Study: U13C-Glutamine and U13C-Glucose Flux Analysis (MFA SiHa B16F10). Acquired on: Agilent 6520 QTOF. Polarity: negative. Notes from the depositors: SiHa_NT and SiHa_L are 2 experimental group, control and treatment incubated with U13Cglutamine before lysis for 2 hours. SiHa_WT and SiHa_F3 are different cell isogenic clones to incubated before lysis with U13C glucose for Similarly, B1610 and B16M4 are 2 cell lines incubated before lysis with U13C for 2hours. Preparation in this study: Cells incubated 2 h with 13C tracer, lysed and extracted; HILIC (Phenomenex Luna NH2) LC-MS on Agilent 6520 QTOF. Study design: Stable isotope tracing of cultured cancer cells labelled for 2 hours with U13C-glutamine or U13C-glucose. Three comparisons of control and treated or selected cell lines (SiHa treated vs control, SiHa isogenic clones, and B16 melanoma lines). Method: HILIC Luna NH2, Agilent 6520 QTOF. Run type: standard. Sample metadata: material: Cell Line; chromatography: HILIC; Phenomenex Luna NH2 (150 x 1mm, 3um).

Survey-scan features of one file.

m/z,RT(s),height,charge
276.099,89,1.2e3,-
442.140,89,9.6e2,-
442.133,90,1.4e3,-
248.044,90,1.3e3,-
290.062,92,1.8e3,-
367.243,92,1.7e3,-
402.172,92,9.6e2,-
212.078,93,1.4e3,-
234.925,94,9.4e2,-
225.080,95,1.8e3,-
120.037,96,1.6e3,-
233.924,96,1.4e3,-
332.271,97,1.9e3,-
465.162,97,1.9e3,-
195.040,97,1.0e3,-
351.096,98,1.4e3,-
442.140,98,1.3e3,-
968.003,99,1.3e3,-
377.270,99,1.0e3,-
356.995,100,1.5e3,-
261.058,101,2.2e3,-
367.246,101,1.6e3,-
365.116,101,1.0e3,-
409.239,103,1.6e3,-
377.273,103,9.7e2,-
143.109,105,1.1e3,-
393.290,105,9.4e2,-
209.069,106,2.3e3,-
600.235,106,9.5e2,-
186.974,107,1.7e3,-
61.990,108,1.1e3,-
521.306,109,1.0e3,-
195.037,110,1.5e3,-
387.207,110,1.0e3,-
220.066,111,1.8e3,-
502.284,111,1.2e3,-
476.271,111,1.2e3,-
345.011,111,1.1e3,-
396.184,111,9.9e2,-
444.245,111,9.8e2,-
488.265,111,9.5e2,-
120.033,111,9.3e2,-
233.047,112,2.3e3,-
448.262,112,2.0e3,-
262.076,112,1.6e3,-
533.313,112,1.3e3,-
205.055,112,1.2e3,-
254.025,112,1.0e3,-
444.236,112,1.0e3,-
717.387,112,9.3e2,-
330.996,113,1.8e3,-
234.081,113,1.7e3,-
288.071,113,1.7e3,-
332.101,113,1.6e3,-
474.280,113,1.3e3,-
487.282,113,1.2e3,-
348.153,113,1.2e3,-
403.199,113,1.1e3,-
491.281,113,1.1e3,-
531.284,113,1.0e3,-
434.234,113,9.7e2,-
352.039,113,9.5e2,-
489.288,114,1.8e3,-
388.137,114,1.8e3,-
332.106,114,1.5e3,-
409.209,114,1.5e3,-
133.001,114,1.4e3,-
329.099,114,1.3e3,-
510.297,114,1.1e3,-
701.385,114,1.0e3,1
643.377,114,9.7e2,-
347.096,115,2.2e3,-
351.101,115,1.5e3,-
390.138,115,1.3e3,-
463.264,115,1.2e3,-
259.117,115,1.2e3,-
505.285,115,1.1e3,-
288.912,115,1.1e3,-
306.150,115,1.1e3,-
293.119,115,1.0e3,-
433.263,115,1.0e3,-
362.182,115,1.0e3,-
333.116,115,1.0e3,-
61.992,115,1.0e3,-
465.175,115,9.4e2,-
216.075,115,9.3e2,-
389.123,116,2.0e3,-
473.290,116,2.0e3,-
377.190,116,1.9e3,-
699.388,116,1.8e3,-
263.106,116,1.7e3,-
250.077,116,1.6e3,-
319.144,116,1.5e3,-
248.052,116,1.3e3,-
320.158,116,1.2e3,-
190.057,116,1.1e3,-
515.292,116,1.0e3,-
393.162,116,1.0e3,-
366.157,116,9.8e2,-
352.157,116,9.5e2,-
196.999,117,1.9e3,-
331.107,117,1.8e3,-
519.324,117,1.3e3,-
373.128,117,1.1e3,-
286.049,117,1.1e3,-
258.926,117,1.0e3,-
248.978,118,2.0e3,-
250.081,118,1.8e3,-
233.927,118,1.7e3,-
310.905,118,1.7e3,-
336.902,118,1.6e3,-
289.119,118,1.5e3,-
320.163,118,1.5e3,-
503.286,118,1.2e3,-
389.217,118,1.1e3,-
462.266,118,1.1e3,-
348.143,118,1.1e3,-
623.367,118,9.2e2,-
353.142,119,1.8e3,-
404.230,119,1.5e3,-
234.927,119,1.3e3,-
276.055,119,1.3e3,-
326.027,119,1.1e3,-
460.269,119,1.1e3,-
327.022,120,2.2e3,-
156.950,120,2.0e3,-
220.068,120,2.0e3,-
339.037,120,2.0e3,-
475.293,120,1.8e3,-
232.066,120,1.3e3,-
335.153,120,1.2e3,-
517.297,120,9.8e2,-
330.085,120,9.2e2,-
607.384,121,1.9e3,-
210.937,121,1.1e3,-
141.020,121,1.1e3,-
350.113,121,9.8e2,-
331.112,122,2.0e3,-
643.364,122,1.0e3,1
304.169,123,1.4e3,-
403.001,123,1.0e3,-
171.143,123,9.4e2,-
263.109,124,2.0e3,-
447.268,124,1.4e3,-
351.099,124,1.1e3,-
261.130,125,1.7e3,-
235.116,125,1.1e3,-
404.990,125,9.5e2,-
232.069,126,1.2e3,-
535.318,126,9.4e2,-
446.258,127,1.2e3,-
487.281,129,1.1e3,-
246.942,129,1.1e3,-
507.295,129,9.3e2,-
248.048,129,9.3e2,-
116.964,130,1.3e3,-
420.223,130,1.1e3,-
473.286,131,1.4e3,-
461.283,131,1.2e3,-
334.143,132,1.9e3,-
448.257,132,1.2e3,-
519.332,132,1.2e3,-
233.046,133,1.2e3,-
263.112,133,1.1e3,-
187.972,134,1.3e3,-
290.062,134,9.4e2,-
356.335,134,9.4e2,-
120.034,134,9.3e2,-
433.271,135,9.6e2,-
319.148,137,1.0e3,-
308.296,138,1.5e3,-
356.332,138,1.2e3,-
240.065,138,9.6e2,-
152.932,139,1.3e3,-
225.091,139,1.2e3,-
150.936,140,1.6e3,-
367.344,140,1.0e3,-
404.226,140,1.0e3,-
272.100,140,9.8e2,-
587.332,141,1.1e3,-
160.044,141,9.7e2,-
443.128,142,1.3e3,-
396.349,142,1.3e3,1
409.237,142,1.2e3,-
412.344,143,1.2e3,-
402.319,144,1.5e3,-
225.088,144,1.2e3,-
171.138,144,1.2e3,-
417.319,144,1.2e3,-
223.135,144,1.0e3,-
401.328,145,2.1e3,-
655.576,145,9.5e2,1
205.160,146,2.1e3,-
597.351,146,1.1e3,-
655.586,146,1.0e3,-
403.311,147,2.0e3,-
761.575,147,1.9e3,1
451.164,147,1.7e3,-
245.044,147,1.0e3,-
199.170,147,9.9e2,-
